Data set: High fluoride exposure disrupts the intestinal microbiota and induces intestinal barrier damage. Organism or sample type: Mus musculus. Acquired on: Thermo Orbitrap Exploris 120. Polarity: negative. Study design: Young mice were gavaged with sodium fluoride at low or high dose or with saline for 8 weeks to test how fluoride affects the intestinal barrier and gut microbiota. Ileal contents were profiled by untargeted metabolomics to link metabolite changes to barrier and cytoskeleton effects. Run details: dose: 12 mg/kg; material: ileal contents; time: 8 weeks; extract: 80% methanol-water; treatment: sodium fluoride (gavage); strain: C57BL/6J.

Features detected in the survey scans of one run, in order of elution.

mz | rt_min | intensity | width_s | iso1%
281.1113 | 3.17 | 7.7e5 | 2 | 13
359.0539 | 3.17 | 7.1e5 | 2 | 17
342.1660 | 3.17 | 6.5e5 | 2 | 15
359.1268 | 3.17 | 5.8e5 | 2 | -
322.1248 | 3.17 | 5.3e5 | 2 | -
657.3085 | 3.17 | 4.6e5 | 2 | 44
295.1060 | 3.17 | 4.5e5 | 2 | -
573.1846 | 3.17 | 3.9e5 | 2 | 36
455.1759 | 3.17 | 7.5e5 | 2 | 14
342.1297 | 3.17 | 7.4e5 | 5 | 16
293.1500 | 3.17 | 5.3e5 | 2 | 16
293.1136 | 3.17 | 4.7e5 | 2 | 15
260.0325 | 3.17 | 4.6e5 | 2 | -
287.0510 | 3.17 | 4.1e5 | 2 | 15
329.2074 | 3.17 | 3.8e5 | 2 | -
539.2345 | 3.18 | 1.0e6 | 2 | 34
227.1032 | 3.18 | 8.8e5 | 2 | -
395.1549 | 3.19 | 1.8e6 | 2 | 18
261.0875 | 3.19 | 1.7e6 | 2 | 12
371.0974 | 3.19 | 6.1e5 | 2 | -
415.1599 | 3.19 | 4.6e5 | 3 | 27
75.0086 | 3.19 | 1.5e6 | 1 | -
284.1609 | 3.19 | 7.4e5 | 2 | 19
275.0225 | 3.19 | 6.4e5 | 3 | 11
232.0823 | 3.19 | 3.7e5 | 2 | -
703.3288 | 3.19 | 3.6e5 | 1 | -
403.1598 | 3.20 | 7.9e5 | 2 | 20
351.1192 | 3.20 | 6.5e5 | 2 | 18
506.1873 | 3.20 | 1.2e6 | 2 | 26
479.1685 | 3.20 | 1.0e6 | 2 | 17
335.1342 | 3.20 | 9.8e5 | 3 | 14
369.0817 | 3.20 | 7.5e5 | 2 | 20
401.1080 | 3.20 | 3.7e5 | 2 | -
229.1553 | 3.21 | 1.2e6 | 2 | 12
158.0819 | 3.21 | 1.1e6 | 2 | -
431.1551 | 3.21 | 8.8e5 | 2 | 21
293.0997 | 3.21 | 4.6e5 | 2 | 14
232.1087 | 3.21 | 4.1e5 | 2 | -
243.1458 | 3.21 | 4.0e5 | 2 | -
513.2314 | 3.21 | 3.5e5 | 2 | 17
360.1403 | 3.21 | 3.8e5 | 2 | 22
190.9280 | 3.22 | 8.9e5 | 23 | -
563.1609 | 3.22 | 4.4e5 | 2 | 24
261.1271 | 3.22 | 3.7e5 | 2 | -
463.1490 | 3.22 | 2.3e6 | 2 | 18
387.0924 | 3.22 | 1.1e6 | 2 | 18
607.1871 | 3.22 | 3.6e5 | 2 | 35
258.9913 | 3.23 | 2.4e6 | 4 | 10
75.0086 | 3.23 | 1.5e6 | 4 | -
427.0811 | 3.23 | 1.2e6 | 3 | 20
299.0767 | 3.23 | 1.1e6 | 2 | 15
382.1134 | 3.23 | 7.0e5 | 2 | 17
381.1150 | 3.23 | 6.8e5 | 2 | -
547.2751 | 3.23 | 4.1e5 | 2 | 30
303.0617 | 3.24 | 2.1e6 | 2 | 15
316.0126 | 3.24 | 5.4e5 | 4 | 15
395.1550 | 3.24 | 1.8e6 | 2 | 17
313.0538 | 3.24 | 9.5e5 | 3 | 12
241.1077 | 3.24 | 7.7e5 | 2 | 14
843.2083 | 3.24 | 4.0e5 | 2 | 38
519.1433 | 3.24 | 6.6e5 | 4 | 30
360.1766 | 3.24 | 6.2e5 | 2 | 20
356.1454 | 3.24 | 6.0e5 | 2 | 16
451.2176 | 3.24 | 4.1e5 | 2 | 22
451.1356 | 3.25 | 8.2e5 | 2 | 25
160.8417 | 3.25 | 7.3e5 | 5 | -
162.8387 | 3.25 | 7.2e5 | 5 | -
425.0750 | 3.25 | 2.2e6 | 3 | 17
187.8606 | 3.25 | 4.4e5 | 5 | -
261.1241 | 3.26 | 6.6e5 | 2 | 16
216.0873 | 3.26 | 5.3e5 | 2 | -
255.0505 | 3.27 | 5.4e5 | 2 | -
583.2600 | 3.27 | 4.3e5 | 2 | 34
409.1706 | 3.27 | 3.9e5 | 2 | 21
369.1771 | 3.27 | 2.6e6 | 2 | 17
248.0593 | 3.27 | 4.3e5 | 2 | -
682.3406 | 3.27 | 3.7e5 | 4 | 33
388.1716 | 3.28 | 2.5e6 | 2 | 18
500.2353 | 3.28 | 8.6e5 | 2 | 33
263.1395 | 3.28 | 6.4e5 | 2 | 16
403.1964 | 3.28 | 9.9e5 | 2 | 24
222.0767 | 3.28 | 7.2e5 | 2 | 14
456.1501 | 3.28 | 6.4e5 | 2 | 28
857.2819 | 3.28 | 3.8e5 | 2 | 30
260.1499 | 3.28 | 3.7e5 | 2 | -
341.1456 | 3.28 | 3.5e5 | 2 | -
617.2547 | 3.29 | 8.4e5 | 1 | 34
269.1026 | 3.29 | 7.8e5 | 3 | 16
275.1033 | 3.29 | 5.8e5 | 2 | 18
128.0351 | 3.29 | 5.6e5 | 3 | -
315.0956 | 3.29 | 5.0e5 | 2 | -
561.2182 | 3.29 | 4.6e5 | 2 | 25
393.0374 | 3.29 | 3.8e5 | 2 | -
356.1202 | 3.29 | 5.3e5 | 2 | 24
534.1905 | 3.29 | 5.0e5 | 2 | 28
228.0873 | 3.29 | 5.0e5 | 3 | -
778.3727 | 3.30 | 9.3e5 | 3 | 41
425.1415 | 3.30 | 6.3e5 | 2 | 14
384.1419 | 3.30 | 6.0e5 | 2 | 16
278.1062 | 3.30 | 5.6e5 | 3 | -
